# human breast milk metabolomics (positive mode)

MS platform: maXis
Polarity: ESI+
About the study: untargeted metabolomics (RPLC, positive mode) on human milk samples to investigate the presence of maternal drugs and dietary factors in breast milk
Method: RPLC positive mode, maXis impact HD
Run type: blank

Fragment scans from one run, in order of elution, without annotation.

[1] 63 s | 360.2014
weak [0-15%] | 91.0396 96.9986 102.0994 143.0408 146.9736 159.0278 190.9532 221.1121 222.9129 229.9479 268.8738 302.8543 304.1326
medium [15-50%] | 99.0423 220.0824 360.2040
strong [50-100%] | 203.0560 260.1129

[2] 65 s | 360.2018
weak [0-15%] | 46.0118 99.0446 123.1175 136.9286 144.0680 184.1736 202.1087 259.0819 261.1177 262.1179
medium [15-50%] | 102.0940 159.0291 184.0967 220.0839 221.0884 360.1992
strong [50-100%] | 203.0566 260.1137

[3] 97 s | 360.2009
weak [0-15%] | 95.0856 100.1246 100.9677 103.0941 124.1183 128.1218 159.0318 163.0172 163.0375 168.0116 200.9643 205.9203 215.8878 278.9769 299.1229 321.9940
medium [15-50%] | 123.1165
strong [50-100%] | 102.0919

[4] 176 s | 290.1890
weak [0-15%] | 83.0882 84.0828 121.0644 127.0441 153.0404 184.0814 212.9462 248.8879
medium [15-50%] | 99.0454 102.0910 135.9765 143.0963 146.0520 187.1024 227.1332 234.9537
strong [50-100%] | 145.0508 202.1073

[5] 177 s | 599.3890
weak [0-15%] | 159.0655 166.1612 217.1244 242.1375 243.1366 386.2708 459.2700
medium [15-50%] | 123.1156 202.1084 285.1825 299.2033 302.1959 385.2690 499.2995
strong [50-100%] | 184.1702 216.1229 298.2010 599.3866

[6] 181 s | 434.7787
weak [0-15%] | 84.0823 123.1171 124.1236 146.0545 184.1693 193.1448 203.1996 228.1235 285.3546 324.2133 331.8878 334.7276 385.2679
medium [15-50%] | 81.0676 102.0914 145.0492 284.1860
strong [50-100%] | 202.1081

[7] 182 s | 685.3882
weak [0-15%] | 99.0435 166.1616 202.1423 228.1261 285.1787 402.2126 554.8422 555.0061 568.3658 623.0352
medium [15-50%] | 123.1171 145.0555 203.1107 284.1861 485.2848 622.0393
strong [50-100%] | 202.1086 685.3907

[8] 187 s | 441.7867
weak [0-15%] | 245.1762 302.1961
medium [15-50%] | 99.0446 102.0916 123.1164 143.0923 145.0465 159.0638 166.1593 184.1304 184.1705 260.1198 284.1863 284.6849 285.1809 327.2317
strong [50-100%] | 202.1075 216.1224

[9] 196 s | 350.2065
weak [0-15%] | 84.0845 115.0375 115.0625 196.9494 217.1262 227.1392 228.1218 284.1831
medium [15-50%] | 99.0424 123.1171 156.0988 159.0665 245.1504 324.2182
strong [50-100%] | 143.0931 145.0487 202.1091 216.1270

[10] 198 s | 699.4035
weak [0-15%] | 136.0995 159.0634 166.1568 203.1106 228.1193 245.1525 285.1823 298.2011 299.1981 324.2126 499.3062 581.3850
medium [15-50%] | 123.1159 284.1844 485.2867
strong [50-100%] | 202.1085 216.1234 699.4030

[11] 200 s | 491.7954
weak [0-15%] | 124.1223 217.1313 245.1477 258.1300 291.1920 319.9963 324.2206 367.2614
medium [15-50%] | 123.1169 145.0524 162.0822 203.1110 228.1210 276.1397 285.1813 485.2852
strong [50-100%] | 202.1091 216.1234

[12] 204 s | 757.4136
weak [0-15%] | 105.0633 115.0476 159.0674 176.0862 202.1086 217.1303 261.1111 285.1792 342.1902 538.3386 750.3585
medium [15-50%] | 123.1170 216.1240 298.2015 543.2926 544.2853
strong [50-100%] | 260.1141 757.4120

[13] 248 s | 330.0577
medium [15-50%] | 92.0508 95.0671 105.0601 149.0596 156.0116 170.0556 195.9790 218.0248 224.0471 230.0496 245.1043 248.0580 249.0450 250.0025 306.0647 311.0833
strong [50-100%] | 108.0468 156.0788

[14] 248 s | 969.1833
weak [0-15%] | 156.0750 312.0858 334.0699 355.0483 367.0438 386.0495 513.0756 524.5834 584.0483 661.1063 662.1011 681.0844 682.0904
medium [15-50%] | 311.0824 333.0644 385.0520 660.1090
strong [50-100%] | 659.1059

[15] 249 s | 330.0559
medium [15-50%] | 145.0455 166.0701 213.0860 230.0431 247.1172 250.0035
strong [50-100%] | 92.0492 106.0645 108.0440 108.0616 134.0324 141.0537 156.0803 184.0245 215.0892 253.0553 311.0774 312.0818

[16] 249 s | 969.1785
weak [0-15%] | 311.0830 312.0915 335.0592 349.0262 353.8021 367.0457 385.1379 386.0518 387.0542 388.8175 408.0804 661.1098 663.0953
medium [15-50%] | 334.0690 385.0529 660.1064
strong [50-100%] | 333.0648 659.1038

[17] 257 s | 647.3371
weak [0-15%] | 110.0770 115.0369 127.0710 146.0521 159.0647 186.0788 202.1052 248.9162 298.2043 354.9418 372.0481 433.2197 567.9166
medium [15-50%] | 123.1170 260.1068 386.2214
strong [50-100%] | 216.1240 647.3404

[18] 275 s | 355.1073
medium [15-50%] | 108.0462 143.0590 167.0305 171.0523 174.0994 186.0697 187.0740 188.0771 200.0829 225.0728 229.0741 230.0719 242.0948 244.0925 257.1056
strong [50-100%] | 243.0888 259.1179 305.0698

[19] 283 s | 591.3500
weak [0-15%] | 105.0693 117.0699 191.0864 234.1353 280.1962
medium [15-50%] | 233.1333 279.1936
strong [50-100%] | 278.1909

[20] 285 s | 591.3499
weak [0-15%] | 91.0571 105.0705 117.0709 156.0922 191.0842 234.1353 280.1953
medium [15-50%] | 233.1335 279.1938
strong [50-100%] | 278.1912

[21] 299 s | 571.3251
weak [0-15%] | 80.8816 95.0856 123.1181 129.0506 145.0504 164.9263 167.0237 284.1820 372.2235 386.2292 413.0609 448.9314 467.4783 490.8649
medium [15-50%] | 228.1240 371.2197 571.3184
strong [50-100%] | 202.1094

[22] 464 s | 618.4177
medium [15-50%] | 118.8828 135.1204 209.1162 242.9684 245.1765 248.9759 287.9664 331.9539 339.9147 413.9770 447.2627 475.9893 494.0031 558.0133
strong [50-100%] | 415.9726 455.9879 477.9936 540.0084

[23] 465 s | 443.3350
weak [0-15%] | 96.1256 101.0597 125.0957 135.0926 158.0583 162.9970 184.8877 184.9850 237.1170 274.9017 284.1003 303.0483 312.7658 331.2157 335.1635 376.8218 441.3283
strong [50-100%] | 443.3317

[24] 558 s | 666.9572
strong [50-100%] | 87.0445 117.0939 123.0531 146.1784 175.1311 192.1132 200.1217 233.2141 267.1289 417.2549 418.2587 458.2761 502.3113 603.4155 623.4232 633.5244 646.5442 646.9374

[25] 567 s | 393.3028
weak [0-15%] | 51.0518 90.9795 115.1454 121.0380 137.0635 149.0607 149.1020 150.0303 151.0306 158.0858 167.9242 179.1436 184.0737 184.8918 281.1805 373.3398 393.3028
strong [50-100%] | 149.0265

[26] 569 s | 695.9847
medium [15-50%] | 87.9814 190.8989 269.8215 354.9706 573.3863 646.9389 664.4896
strong [50-100%] | 87.0477 115.0801 117.0927 157.1277 175.1336 203.1332 313.2037 341.1967 346.7938 652.4465 676.4443

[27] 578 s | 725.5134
medium [15-50%] | 95.0882 159.1476 175.1440 184.8953 200.1265 226.9557 233.1839 313.0906 337.2805 341.1982 365.1125 704.4757
strong [50-100%] | 87.0478 203.1357 229.1519 261.1816 319.2201 704.9825

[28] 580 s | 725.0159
medium [15-50%] | 88.0496 115.0819 137.1096 145.0995 158.9705 173.0265 200.1276 204.1361 261.1687 341.2068 352.8159 353.2356 365.1109 515.3499 570.4329 591.3870
strong [50-100%] | 87.0462 203.1335

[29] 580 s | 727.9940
weak [0-15%] | 133.0985 254.1191 273.2117 274.2280 567.4363
medium [15-50%] | 87.0452 88.0515 90.9779 184.0804 203.1384 215.0831 229.1537 287.1962 341.2003 417.2620 591.3947 632.4172
strong [50-100%] | 727.9939

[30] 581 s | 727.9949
weak [0-15%] | 107.0872 133.1078 133.9646 157.1272 226.9615 324.9070 352.8287 365.1086 668.5270
medium [15-50%] | 87.0490 125.1395 184.0765 203.1346 339.3023 515.3270 534.3533 704.4766
strong [50-100%] | 727.9893
